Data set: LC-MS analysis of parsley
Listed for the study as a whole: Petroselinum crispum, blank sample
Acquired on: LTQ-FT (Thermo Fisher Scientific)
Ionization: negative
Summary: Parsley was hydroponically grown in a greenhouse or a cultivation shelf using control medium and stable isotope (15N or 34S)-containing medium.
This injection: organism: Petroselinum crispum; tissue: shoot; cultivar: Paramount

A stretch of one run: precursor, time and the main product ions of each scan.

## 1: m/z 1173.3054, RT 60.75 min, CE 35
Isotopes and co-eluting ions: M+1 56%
469.074 <0.035>
615.065 <0.011>
717.203 <0.051>
761.106 <0.026>
965.307 <0.019>
985.150 <0.013>
999.055 <0.013>
1085.298 <0.018>
1086.896 <0.019>
1110.942 <0.012>
1129.107 <1.000>
1155.441 <0.011>

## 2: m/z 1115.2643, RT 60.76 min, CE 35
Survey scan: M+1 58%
779.184 <0.018>
852.569 <0.013>
1027.214 <0.021>
1028.978 <1.000>
1029.704 <0.026>
1030.643 <0.043>
1071.591 <0.017>
1072.864 <0.317>
1073.531 <0.046>
1085.235 <0.014>
1098.635 <0.043>

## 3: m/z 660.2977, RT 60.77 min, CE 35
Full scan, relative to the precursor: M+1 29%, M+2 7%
210.155 <0.035>
254.155 <0.141>
272.074 <1.000>
291.271 <0.012>
292.169 <0.010>
306.090 <0.063>
355.097 <0.065>
356.029 <0.010>
387.353 <0.386>
431.266 <0.048>
492.272 <0.034>
505.371 <0.023>
523.292 <0.022>
524.239 <0.071>
525.156 <0.052>
536.148 <0.303>
537.273 <0.618>
584.052 <0.036>
596.982 <0.018>
609.134 <0.013>
613.975 <0.011>
616.211 <0.052>
627.261 <0.153>
628.328 <0.206>
629.056 <0.011>
630.542 <0.013>
641.428 <0.024>
642.220 <0.065>

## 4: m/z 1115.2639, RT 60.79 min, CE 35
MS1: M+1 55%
702.717 <0.012>
863.236 <0.010>
985.094 <0.013>
1027.063 <1.000>
1028.916 <0.020>
1070.310 <0.023>
1071.060 <0.250>

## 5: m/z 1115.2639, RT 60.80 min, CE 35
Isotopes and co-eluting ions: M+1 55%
605.196 <0.011>
660.271 <0.040>
703.088 <0.018>
707.044 <0.014>
865.294 <0.025>
941.627 <0.014>
987.475 <0.019>
1012.568 <0.017>
1013.396 <0.019>
1028.597 <0.080>
1029.264 <1.000>
1031.090 <0.020>
1055.147 <0.018>
1072.023 <0.057>
1073.024 <0.162>
1085.481 <0.023>
1099.616 <0.025>

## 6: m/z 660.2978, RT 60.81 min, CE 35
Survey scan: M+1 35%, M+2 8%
210.174 <0.031>
254.091 <0.184>
272.123 <1.000>
291.083 <0.013>
292.137 <0.023>
306.214 <0.038>
309.225 <0.018>
351.972 <0.021>
355.025 <0.047>
356.198 <0.018>
387.302 <0.579>
431.313 <0.047>
468.052 <0.019>
491.218 <0.013>
492.276 <0.024>
493.231 <0.028>
496.002 <0.014>
504.183 <0.026>
505.141 <0.065>
523.285 <0.023>
524.271 <0.074>
525.336 <0.052>
531.251 <0.031>
536.202 <0.285>
537.283 <0.632>
568.897 <0.012>
573.777 <0.022>
584.296 <0.053>
586.680 <0.014>
615.149 <0.023>
616.160 <0.027>
627.345 <0.134>
628.292 <0.310>
637.780 <0.024>
638.434 <0.024>
642.163 <0.094>

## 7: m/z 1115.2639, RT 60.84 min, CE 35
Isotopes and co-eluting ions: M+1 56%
367.100 <0.015>
659.263 <0.017>
702.949 <0.014>
863.203 <0.024>
985.050 <0.028>
1027.052 <1.000>
1028.505 <0.024>
1029.139 <0.017>
1070.893 <0.297>
1096.786 <0.012>

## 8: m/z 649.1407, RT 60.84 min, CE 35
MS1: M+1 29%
487.408 <0.015>
525.719 <0.013>
545.808 <0.014>
546.934 <0.039>
563.103 <0.023>
588.327 <0.011>
589.119 <0.044>
605.179 <1.000>
606.240 <0.024>
610.691 <0.011>
627.218 <0.012>
630.269 <0.035>
631.273 <0.027>

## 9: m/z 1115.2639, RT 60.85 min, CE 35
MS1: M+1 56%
404.322 <0.018>
541.180 <0.041>
553.311 <0.035>
575.401 <0.019>
601.184 <0.020>
623.564 <0.026>
661.135 <0.020>
696.462 <0.022>
704.944 <0.020>
742.609 <0.015>
793.080 <0.015>
905.167 <0.025>
915.431 <0.012>
921.456 <0.023>
955.731 <0.030>
968.783 <0.010>
986.814 <0.021>
1027.156 <0.032>
1028.381 <0.154>
1029.081 <1.000>
1030.110 <0.019>
1031.007 <0.028>
1070.353 <0.011>
1071.473 <0.012>
1072.835 <0.258>
1073.531 <0.023>
1081.016 <0.012>
1086.379 <0.023>
1087.498 <0.021>
1098.584 <0.013>
1099.392 <0.011>

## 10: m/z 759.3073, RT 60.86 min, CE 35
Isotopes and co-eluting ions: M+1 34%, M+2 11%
545.111 <0.012>
587.123 <0.017>
715.263 <1.000>

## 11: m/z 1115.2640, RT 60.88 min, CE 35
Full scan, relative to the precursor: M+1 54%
367.188 <0.019>
985.255 <0.028>
1027.080 <1.000>
1028.978 <0.032>
1070.871 <0.354>
1095.884 <0.010>
1096.960 <0.014>

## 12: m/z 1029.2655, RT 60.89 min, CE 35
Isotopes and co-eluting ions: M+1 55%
367.157 <0.010>
659.193 <0.010>
822.334 <0.018>
942.360 <0.010>
985.383 <0.080>
986.155 <1.000>

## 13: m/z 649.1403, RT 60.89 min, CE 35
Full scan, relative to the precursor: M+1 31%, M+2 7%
312.997 <0.011>
426.873 <0.025>
510.286 <0.012>
565.791 <0.013>
569.334 <0.012>
587.442 <0.012>
588.298 <0.025>
603.770 <0.022>
605.140 <1.000>
607.335 <0.014>
630.371 <0.014>
631.383 <0.014>

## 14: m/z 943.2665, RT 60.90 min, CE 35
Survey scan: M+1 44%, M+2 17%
291.095 <0.180>
307.285 <0.015>
309.151 <0.013>
325.206 <0.380>
327.133 <0.020>
345.178 <0.013>
453.227 <0.039>
471.033 <0.021>
573.263 <0.020>
617.047 <0.156>
635.169 <0.057>
659.005 <0.017>
731.333 <0.010>
779.157 <1.000>
780.462 <0.016>
794.389 <0.013>
797.343 <0.024>
881.246 <0.011>
899.067 <0.066>
925.295 <0.103>

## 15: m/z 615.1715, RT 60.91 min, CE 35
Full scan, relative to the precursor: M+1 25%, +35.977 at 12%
285.072 <0.028>
289.028 <0.023>
305.124 <0.022>
307.181 <0.177>
309.150 <0.031>
313.232 <0.050>
325.220 <0.110>
349.317 <0.064>
389.275 <0.040>
407.163 <0.018>
425.098 <0.070>
427.219 <0.357>
448.427 <0.016>
451.327 <0.149>
453.241 <0.021>
469.222 <1.000>
470.006 <0.018>
471.219 <0.908>
494.874 <0.024>
507.356 <0.060>
509.178 <0.214>
513.240 <0.188>
525.175 <0.125>
535.372 <0.036>
541.464 <0.017>
542.231 <0.019>
543.276 <0.064>
553.239 <0.322>
555.000 <0.055>
569.212 <0.029>
571.079 <0.203>
571.967 <0.025>
579.285 <0.025>
587.283 <0.016>
592.677 <0.096>
597.225 <0.216>

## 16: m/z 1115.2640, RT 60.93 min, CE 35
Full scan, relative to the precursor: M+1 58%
465.984 <0.011>
659.179 <0.018>
702.777 <0.018>
704.226 <0.014>
862.982 <0.020>
864.102 <0.014>
866.836 <0.011>
879.938 <0.020>
986.118 <0.022>
1024.004 <0.010>
1027.140 <0.379>
1028.126 <1.000>
1028.985 <0.030>
1029.754 <0.046>
1070.908 <0.150>
1071.921 <0.539>
1072.548 <0.018>
1097.718 <0.017>

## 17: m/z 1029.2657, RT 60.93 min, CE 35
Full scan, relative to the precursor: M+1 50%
367.196 <0.015>
659.144 <0.019>
821.165 <0.029>
943.103 <0.012>
985.102 <1.000>

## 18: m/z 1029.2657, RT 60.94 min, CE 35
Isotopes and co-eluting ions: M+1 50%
660.130 <0.017>
704.240 <0.013>
821.299 <0.036>
822.077 <0.031>
944.023 <0.019>
985.517 <0.271>
986.118 <1.000>
1013.764 <0.013>

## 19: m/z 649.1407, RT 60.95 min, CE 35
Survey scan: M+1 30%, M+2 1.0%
269.128 <0.012>
298.984 <0.012>
313.058 <0.014>
323.308 <0.010>
423.016 <0.017>
546.102 <0.030>
561.221 <0.015>
565.214 <0.012>
587.499 <0.023>
588.428 <0.026>
603.615 <0.014>
605.255 <1.000>
606.940 <0.029>
616.188 <0.010>
627.224 <0.036>
630.223 <0.030>
631.242 <0.040>

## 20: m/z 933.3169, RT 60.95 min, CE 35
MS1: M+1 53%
264.983 <0.023>
295.084 <0.125>
316.287 <0.012>
321.195 <0.010>
334.220 <0.011>
337.093 <0.043>
341.232 <0.016>
345.336 <0.031>
355.153 <0.174>
358.374 <0.012>
383.322 <0.061>
389.381 <0.019>
397.211 <0.235>
400.429 <0.017>
415.129 <0.213>
417.210 <0.189>
425.233 <0.014>
427.171 <0.078>
431.185 <0.023>
433.313 <0.042>
485.311 <0.021>
497.112 <0.030>
499.193 <0.093>
515.307 <0.066>
565.179 <0.019>
712.381 <0.024>
739.270 <0.053>
757.254 <1.000>
771.222 <0.017>
799.217 <0.211>
805.324 <0.018>
811.352 <0.015>
865.806 <0.011>
889.252 <0.102>
910.566 <0.012>
915.317 <0.027>

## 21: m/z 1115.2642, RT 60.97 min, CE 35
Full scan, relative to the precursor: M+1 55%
513.341 <0.014>
660.270 <0.010>
703.199 <0.016>
863.848 <0.029>
986.013 <0.029>
1010.052 <0.011>
1027.410 <0.120>
1028.110 <1.000>
1029.263 <0.019>
1030.238 <0.038>
1071.448 <0.094>
1072.061 <0.388>
1072.745 <0.021>
1097.275 <0.014>

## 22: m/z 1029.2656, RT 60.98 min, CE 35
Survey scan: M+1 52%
659.209 <0.025>
821.232 <0.043>
985.087 <1.000>

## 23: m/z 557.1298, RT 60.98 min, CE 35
349.189 <0.011>
471.204 <0.018>
513.130 <1.000>
535.099 <0.066>

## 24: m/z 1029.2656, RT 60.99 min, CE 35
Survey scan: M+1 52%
538.327 <0.010>
660.129 <0.041>
821.394 <0.024>
822.243 <0.030>
852.855 <0.037>
865.866 <0.018>
943.937 <0.032>
970.243 <0.012>
985.699 <0.661>
986.333 <1.000>
1012.054 <0.051>

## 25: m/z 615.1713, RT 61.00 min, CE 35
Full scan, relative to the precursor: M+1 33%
217.269 <0.022>
291.091 <0.027>
307.085 <0.167>
309.107 <0.065>
313.306 <0.030>
325.093 <0.063>
349.276 <0.110>
367.058 <0.024>
389.207 <0.060>
425.155 <0.176>
427.225 <0.504>
451.239 <0.304>
453.059 <0.063>
469.211 <0.911>
471.203 <1.000>
507.345 <0.027>
509.109 <0.213>
513.144 <0.235>
523.164 <0.022>
525.279 <0.101>
528.310 <0.025>
529.357 <0.023>
535.325 <0.022>
542.257 <0.025>
543.397 <0.022>
552.551 <0.053>
553.157 <0.285>
555.209 <0.042>
564.140 <0.023>
570.534 <0.027>
571.202 <0.158>
583.024 <0.022>
584.700 <0.058>
592.934 <0.092>
596.143 <0.042>
597.133 <0.197>

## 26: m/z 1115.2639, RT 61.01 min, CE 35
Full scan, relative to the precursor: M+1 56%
367.071 <0.028>
703.733 <0.012>
863.446 <0.028>
940.323 <0.013>
970.269 <0.011>
986.249 <0.029>
1027.105 <0.357>
1028.247 <1.000>
1029.427 <0.059>
1030.167 <0.015>
1070.904 <0.152>
1071.986 <0.301>
1073.159 <0.011>
1097.442 <0.024>

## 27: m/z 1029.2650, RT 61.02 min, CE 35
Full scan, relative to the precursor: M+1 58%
821.209 <0.033>
864.386 <0.012>
943.217 <0.011>
985.126 <1.000>
1011.005 <0.011>

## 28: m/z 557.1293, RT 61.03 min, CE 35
349.207 <0.015>
471.233 <0.044>
513.211 <1.000>
535.076 <0.072>

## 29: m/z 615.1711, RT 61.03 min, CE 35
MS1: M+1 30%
269.110 <0.029>
285.320 <0.017>
291.219 <0.037>
307.210 <0.161>
309.292 <0.020>
313.033 <0.040>
325.245 <0.105>
345.055 <0.018>
349.159 <0.077>
367.254 <0.034>
389.318 <0.069>
425.132 <0.173>
427.220 <0.434>
451.168 <0.159>
453.186 <0.019>
469.162 <1.000>
471.136 <0.878>
473.212 <0.017>
507.230 <0.029>
509.144 <0.138>
513.154 <0.237>
520.271 <0.018>
525.290 <0.071>
535.386 <0.032>
542.304 <0.044>
543.170 <0.028>
550.648 <0.027>
553.244 <0.249>
564.115 <0.023>
570.282 <0.021>
571.354 <0.185>
579.357 <0.062>
592.867 <0.032>
597.183 <0.139>
597.918 <0.016>
598.871 <0.017>

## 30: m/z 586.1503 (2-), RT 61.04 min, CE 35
269.147 <0.012>
541.352 <0.024>
542.345 <0.012>
543.209 <0.016>
545.128 <0.015>
564.192 <1.000>
565.209 <0.011>
567.321 <0.012>
